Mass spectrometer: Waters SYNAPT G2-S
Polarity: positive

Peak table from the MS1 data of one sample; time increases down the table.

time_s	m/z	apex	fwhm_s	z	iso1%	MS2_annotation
404	453.300	4.2e3	21	-	-
404	383.277	4.1e3	21	-	-
404	471.310	3.5e3	17	1	30
409	355.245	1.1e4	21	-	-
409	803.406	2.1e3	21	-	-
409	395.240	1.9e3	42	-	-
412	355.263	1.6e5	12	-	-
412	413.266	8.2e4	17	1	24
412	373.274	5.2e4	12	-	-	C24H37O3+
412	337.253	6.5e3	21	-	-
412	213.146	5.8e3	25	-	-
412	591.316	5.2e3	21	-	-
412	511.302	4.3e3	21	-	-
412	489.320	3.1e3	26	-	-
412	319.242	3.0e3	34	-	-
412	781.558	2.6e3	17	-	-
412	814.544	2.5e3	44	-	-
412	159.117	1.8e3	30	-	-
412	349.199	1.8e3	76	-	-
412	347.184	1.8e3	51	-	-
412	387.178	1.6e3	47	-	-
416	261.110	4.8e4	16	1	13
416	353.230	2.2e4	21	1	19
416	277.216	2.2e3	35	-	-
416	547.359	1.6e3	51	1	45
421	487.303	2.5e3	47	-	-
421	469.293	2.1e3	42	-	-
425	369.242	1.5e4	30	-	-
425	427.245	1.3e4	22	1	30
425	463.259	4.1e3	59	2	54
425	387.253	3.9e3	33	-	-
425	351.232	3.4e3	21	-	-
430	464.282	3.2e3	17	-	-
433	485.325	5.2e3	33	-	-
433	467.314	4.6e3	12	-	-
433	375.177	3.1e3	12	-	-
433	503.333	2.0e3	21	-	-
433	525.317	1.7e3	12	-	-
433	331.189	1.6e3	94	-	-
438	455.315	1.0e4	21	1	31
438	439.320	7.5e3	12	-	-
438	353.247	6.5e3	17	1	37
438	389.269	6.2e3	25	-	-
438	457.330	5.6e3	16	-	-
438	473.326	4.9e3	21	-	-
438	437.305	3.9e3	42	-	-
438	421.309	3.4e3	17	-	-
438	790.541	2.9e3	63	-	-
438	485.251	2.5e3	30	-	-
438	187.148	1.9e3	21	-	-
438	145.101	1.9e3	21	-	-
438	201.164	1.8e3	47	-	-
438	483.308	1.8e3	42	-	-
438	173.132	1.6e3	59	-	-
442	413.306	5.2e3	17	-	-
442	453.298	2.6e3	21	-	-
446	355.263	4.4e4	16	1	24
446	357.278	3.2e3	21	-	-
446	453.335	3.1e3	26	-	-
451	140.068	1.9e3	127	-	-
454	790.551	3.8e3	47	-	-
454	371.183	2.2e3	17	-	-
454	423.324	1.6e3	38	-	-
459	345.205	1.7e3	33	-	-
463	333.203	5.2e3	50	-	-
463	341.173	2.4e3	29	-	-
463	716.522	2.2e3	202	-	-
468	350.254	1.5e4	24	1	33
471	337.235	1.1e4	17	1	18
471	495.308	2.0e3	42	-	-
475	815.383	7.3e3	16	-	-
475	439.356	5.1e3	12	-	-
475	335.219	4.9e3	38	1	24
480	307.187	2.6e3	17	-	-
480	583.323	2.6e3	207	-	-
484	259.167	2.7e3	17	-	-
489	367.246	5.2e3	14	-	-
489	361.273	3.3e3	80	1	29
489	293.211	3.3e3	22	-	-
492	359.240	4.5e4	12	-	-
492	117.959	1.6e3	114	-	-
497	141.983	2.8e3	143	-	-
497	291.195	2.0e3	16	-	-
497	828.531	1.7e3	25	-	-
501	436.345	3.1e3	21	-	-
501	771.515	1.6e3	151	-	-
505	745.557	2.9e3	161	-	-
505	643.285	2.7e3	63	-	-
505	337.274	2.5e3	21	-	-
505	828.509	1.9e3	21	-	-
505	832.543	1.8e3	34	-	-
510	627.534	1.8e5	160	1	42
510	341.305	7.4e3	207	1	25
510	788.543	3.7e3	156	-	-
510	784.512	3.2e3	169	-	-
510	655.564	3.0e3	156	-	-
510	115.964	2.6e3	151	-	-
510	815.558	2.5e3	144	-	-
510	472.244	1.9e3	114	2	62
513	365.136	7.3e4	17	-	-
513	395.240	1.3e4	12	-	-
513	139.988	6.8e3	140	1	9
513	810.525	6.3e3	147	-	-
513	602.521	5.4e3	186	-	-
513	317.208	5.0e3	22	-	-
513	335.219	3.1e3	26	-	-
513	277.215	2.8e3	42	-	-
513	641.549	1.7e3	118	1	51
518	335.125	3.1e5	14	-	-
518	269.209	1.2e4	26	-	-
518	653.546	5.8e3	113	1	35
518	313.273	5.0e3	17	1	30
518	313.235	3.2e3	26	-	-
518	383.309	1.9e3	21	-	-
522	421.232	5.4e3	12	-	-
522	613.518	2.3e3	127	-	-
527	836.544	3.7e4	147	-	-	PS 40:6, C46H78NO10P [M+H]+
527	625.518	2.0e4	172	1	44
527	651.534	1.7e4	144	-	-
527	603.533	1.4e4	172	1	45
527	575.503	1.1e4	189	1	45
527	319.224	4.8e3	16	-	-
527	279.231	4.2e3	21	-	-
527	100.957	3.7e3	148	-	-
527	124.964	2.8e3	131	-	-
527	811.529	2.4e3	156	-	-
527	784.576	1.7e3	43	-	-
530	508.384	6.1e3	17	-	-
530	790.555	4.0e3	104	1	54
530	631.557	3.0e3	106	-	-
530	789.548	2.0e3	123	-	-
530	397.326	1.7e3	16	-	-
530	785.517	1.6e3	177	-	-
530	789.625	1.6e3	54	-	-
534	601.517	1.3e4	186	-	-
534	283.225	3.7e3	21	-	-
534	840.573	2.8e3	106	1	36
534	773.654	2.2e3	80	-	-
534	833.708	1.8e3	89	-	-
534	265.252	1.7e3	25	-	-
539	812.543	2.8e4	139	1	46
539	837.547	1.8e4	156	1	52
539	808.513	1.7e4	101	1	52	C44H74NO10P [M+H]+
539	282.279	9.9e3	14	-	-
539	799.669	2.5e3	84	1	66
539	771.506	1.8e3	80	-	-
539	321.239	1.7e3	30	-	-
543	550.431	1.3e4	21	1	39
543	652.537	8.4e3	122	-	-
543	688.377	5.0e3	21	-	-
548	297.240	2.0e4	14	-	-
548	341.266	9.0e3	22	-	-
548	524.370	6.7e3	12	-	-
548	785.653	1.9e3	102	1	55
548	228.233	1.8e3	30	-	-
548	835.571	1.8e3	71	-	-
548	654.555	1.6e3	38	-	-
551	787.669	9.4e4	71	1	49
551	813.684	6.8e4	68	1	50
551	834.528	6.6e3	118	1	66
551	811.666	2.2e3	63	-	-
551	848.524	2.0e3	50	-	-
551	305.246	1.8e3	42	-	-
551	814.631	1.7e3	55	1	49
556	815.700	2.9e5	47	1	48	SM 42:1;O2, C47H95N2O6P [M+H]+
556	801.684	5.5e4	54	1	52
556	623.503	2.1e4	76	1	49
556	786.600	6.6e3	97	1	57
556	577.517	6.0e3	182	1	37
556	649.518	6.0e3	67	1	59
556	760.584	5.7e3	207	1	54
556	788.615	5.2e3	68	1	51
556	808.579	4.9e3	24	-	-
556	829.716	4.3e3	45	1	48
556	782.569	4.3e3	59	1	47
556	608.392	4.1e3	34	-	-
556	833.549	3.4e3	55	-	-
556	784.583	3.3e3	55	1	40
556	580.425	3.2e3	17	-	-
556	810.599	3.0e3	114	1	51
556	581.425	2.1e3	12	-	-
560	806.533	9.8e3	54	1	54
560	758.569	7.7e3	55	1	52
560	622.472	7.1e3	24	1	42
560	806.569	3.9e3	63	1	52
560	133.063	2.8e3	109	-	-
560	824.567	2.2e3	21	-	-
560	816.653	1.6e3	29	-	-
564	311.256	5.1e4	16	1	18
564	355.282	1.1e4	16	-	-
564	792.552	4.4e3	198	1	48
564	429.195	2.7e3	12	-	-
564	833.713	2.3e3	38	1	57
564	632.633	2.2e3	51	1	48
564	830.487	2.0e3	24	-	-
564	351.150	1.7e3	17	-	-
564	647.501	1.7e3	43	1	42
564	831.505	1.6e3	55	-	-
564	789.534	1.6e3	29	-	-
569	837.682	2.2e4	38	1	51
569	184.073	1.6e4	80	1	7
569	828.516	1.4e4	46	1	46
569	768.553	1.2e4	168	1	45
569	664.517	1.1e4	21	1	55
569	282.279	9.3e3	17	-	-
569	264.269	8.7e3	55	1	19
569	832.547	7.8e3	55	-	-
569	744.553	7.1e3	160	-	-
569	809.651	7.1e3	147	1	51
569	835.666	5.3e3	131	1	50
569	844.491	4.8e3	62	1	41
569	385.332	4.7e3	140	2	47
569	766.536	4.5e3	47	1	46
569	823.666	4.1e3	67	1	48
569	746.567	3.3e3	113	-	-
569	834.563	3.2e3	62	-	-
569	644.633	3.2e3	29	1	41
569	810.565	3.0e3	50	-	-
569	614.624	3.0e3	24	1	51
569	392.340	3.0e3	92	2	48
569	621.487	2.6e3	41	1	36
569	774.598	2.4e3	50	1	50
569	668.655	2.3e3	29	-	-
569	847.683	2.3e3	34	-	-
569	684.627	2.2e3	24	-	-
569	769.497	2.1e3	21	1	34
569	772.583	2.1e3	92	-	-
569	398.340	1.9e3	143	2	74
569	786.507	1.8e3	24	-	-
569	778.609	1.7e3	38	1	46
569	622.611	1.7e3	42	1	60
569	798.528	1.7e3	76	-	-
569	825.624	1.6e3	46	-	-
569	780.552	1.6e3	54	1	56
572	399.348	1.6e4	33	2	43
572	650.644	4.5e3	29	1	44
572	790.535	4.1e3	33	1	42
572	369.352	3.1e3	41	1	27
572	171.149	3.0e3	138	-	-
572	765.525	2.8e3	55	-	-
572	705.490	2.1e3	25	-	-
577	325.271	1.7e4	13	-	-
581	236.168	4.9e3	139	1	19
581	385.273	4.1e3	17	-	-
581	279.093	2.8e3	272	1	25
581	752.635	2.2e3	29	1	67
581	808.541	1.8e3	15	-	-
589	618.618	7.8e4	20	1	43	Cer 41:1;O2, C41H81NO3 [M+H-H2O]+
589	658.610	4.9e4	20	1	46
589	636.629	1.5e4	20	1	47	Cer 41:1;O2, C41H81NO3 [M+H]+
589	674.585	7.8e3	20	1	57
589	170.096	7.4e3	122	1	19
589	217.105	3.8e3	145	-	-
589	600.606	3.5e3	20	1	42
589	531.365	3.3e3	12	-	-
589	104.071	2.0e3	122	-	-
589	162.102	1.7e3	20	-	-
593	284.295	4.0e3	15	-	-
593	383.313	4.0e3	20	-	-
597	474.315	2.1e3	17	-	-
601	793.565	4.6e3	28	1	56
601	809.537	3.2e3	25	-	-
601	788.612	2.2e3	21	-	-
606	413.266	8.9e3	20	1	24
606	125.082	2.3e3	158	-	-
609	393.297	1.6e4	17	-	-
609	269.227	1.5e4	20	1	21	C20H29+
609	173.079	3.2e3	118	-	-
609	429.240	1.8e3	24	-	-
617	687.457	2.1e3	25	1	26
617	671.485	2.0e3	20	1	36
621	669.469	1.8e3	20	-	-
626	441.297	5.7e3	17	1	28
626	832.242	3.1e3	20	1	76
626	273.094	2.0e3	122	-	-
629	229.141	3.4e3	130	1	24
629	185.115	1.7e3	122	-	-
634	317.121	2.2e3	242	-	-
637	125.107	1.9e3	225	-	-
637	273.167	1.9e3	130	-	-
654	738.618	1.3e4	16	1	55
654	215.126	2.4e3	142	-	-
657	784.724	2.1e3	48	1	43
657	799.692	2.0e3	53	1	60
657	123.092	1.8e3	145	-	-
657	840.653	1.6e3	43	-	-
662	839.652	4.3e3	28	1	40
662	823.678	4.3e3	28	1	50
662	806.568	1.9e3	20	-	-
662	818.723	1.7e3	28	1	43
666	632.634	7.6e3	20	1	46	Cer 42:1;O2, C42H83NO3 [M+H-H2O]+
666	672.625	6.1e3	16	-	-
666	825.694	5.5e3	33	1	56
666	841.667	5.0e3	33	1	60
670	783.719	3.8e3	61	-	-
670	820.738	2.6e3	33	1	51
677	848.767	4.3e3	44	1	51
677	782.572	1.6e3	20	1	57
682	849.694	1.0e4	40	-	-
682	844.740	5.6e3	23	1	63
685	573.487	2.6e3	35	1	38
690	672.626	2.3e4	16	1	49
690	688.602	4.8e3	16	1	51
690	758.569	2.8e3	16	1	42
690	723.735	2.3e3	13	1	42
694	632.634	7.5e4	16	1	46	Cer 42:1;O2, C42H83NO3 [M+H-H2O]+
694	650.644	2.2e4	20	1	48	Cer 42:1;O2, C42H83NO3 [M+H]+
694	846.754	1.0e4	43	1	62	C53H100NO6+
694	264.269	3.4e3	20	-	-
694	614.623	3.1e3	16	1	51
702	575.503	3.7e3	77	1	45
705	269.226	3.8e3	15	1	16
730	601.518	4.4e3	59	1	41
746	795.628	1.9e4	16	1	59
746	840.686	1.5e4	16	1	62
746	630.617	5.5e3	16	1	43	Cer 42:2;O2, C42H81NO3 [M+H-H2O]+
746	197.081	2.8e3	16	-	-
746	648.628	2.2e3	16	-	-
750	817.610	3.9e4	13	1	55
750	833.585	2.8e4	16	1	59
750	812.655	1.9e4	13	1	57
754	604.602	6.0e3	15	1	43	Cer 40:1;O2, C40H79NO3 [M+H-H2O]+
782	684.202	7.5e3	15	-	-
786	646.649	1.6e3	16	-	-
789	124.087	1.5e4	45	1	7
789	247.166	2.3e3	15	-	-
794	103.955	8.3e3	25	-	-
794	128.143	5.4e3	17	-	-
794	144.982	4.6e3	41	-	-
794	105.954	3.4e3	41	-	-
794	102.128	2.5e3	17	-	-
794	375.214	2.3e3	89	-	-
794	146.980	2.3e3	25	-	-
794	165.114	2.0e3	20	-	-
794	148.087	1.8e3	25	-	-
794	122.096	1.8e3	239	-	-
797	848.517	2.3e3	29	-	-
802	832.546	1.8e4	17	-	-
802	597.486	5.7e3	22	-	-
802	849.524	5.1e3	12	-	-
802	846.510	2.0e3	21	-	-
802	787.489	1.9e3	21	-	-
806	627.534	5.4e5	12	1	41
806	815.700	1.8e5	17	1	48	SM 42:1;O2, C47H95N2O6P [M+H]+
806	836.544	1.8e5	12	1	48	PS 40:6, C46H78NO10P [M+H]+
806	651.534	7.3e4	17	1	42
806	787.669	7.2e4	17	1	49
806	812.543	6.5e4	12	-	-
806	601.518	3.5e4	17	1	41
806	625.518	3.4e4	17	1	43
806	599.502	3.3e4	17	1	42
806	813.684	3.2e4	17	1	48
806	341.305	2.9e4	16	1	21
806	603.533	2.7e4	17	1	39
806	801.684	2.6e4	21	-	-
806	575.503	2.1e4	17	1	40
806	810.526	1.6e4	12	1	36
806	814.553	1.4e4	12	1	36
806	623.502	1.2e4	17	1	41
806	577.516	8.2e3	21	1	32
806	768.552	8.0e3	17	1	43
806	784.512	7.7e3	16	-	-
806	613.518	7.1e3	16	1	54
806	809.516	6.7e3	12	-	-
806	758.569	6.5e3	17	-	-
806	655.564	6.2e3	12	-	-
806	834.528	6.0e3	17	1	60
806	184.073	4.6e3	12	-	-
806	649.516	4.2e3	17	-	-
806	605.548	4.1e3	12	-	-
806	764.523	4.1e3	33	-	-
806	313.274	3.8e3	16	-	-
806	641.549	3.7e3	12	-	-
806	808.548	2.9e3	24	-	-
806	269.226	2.7e3	29	-	-
806	673.504	2.5e3	16	-	-
806	810.486	2.4e3	17	-	-
806	643.529	1.7e3	16	-	-
806	842.479	1.6e3	21	-	-
811	463.259	2.6e4	12	2	56
811	298.984	1.1e4	12	-	-
811	280.973	4.5e3	12	-	-
811	136.931	3.1e3	17	-	-
811	223.963	2.9e3	17	-	-
811	495.248	2.5e3	12	-	-
811	462.250	2.1e3	17	-	-
811	470.746	1.6e3	17	-	-
811	112.967	1.6e3	25	-	-
815	131.929	3.7e3	12	-	-
815	490.217	3.5e3	17	-	-
815	125.986	3.4e3	25	-	-
818	113.964	2.8e4	40	-	-
818	141.958	6.8e3	44	-	-
835	137.987	1.7e4	48	1	9
835	142.966	2.9e3	41	-	-
840	262.857	2.0e3	44	-	-
840	172.977	1.9e3	48	-	-
840	131.951	1.5e3	56	-	-
843	112.956	4.7e3	56	-	-
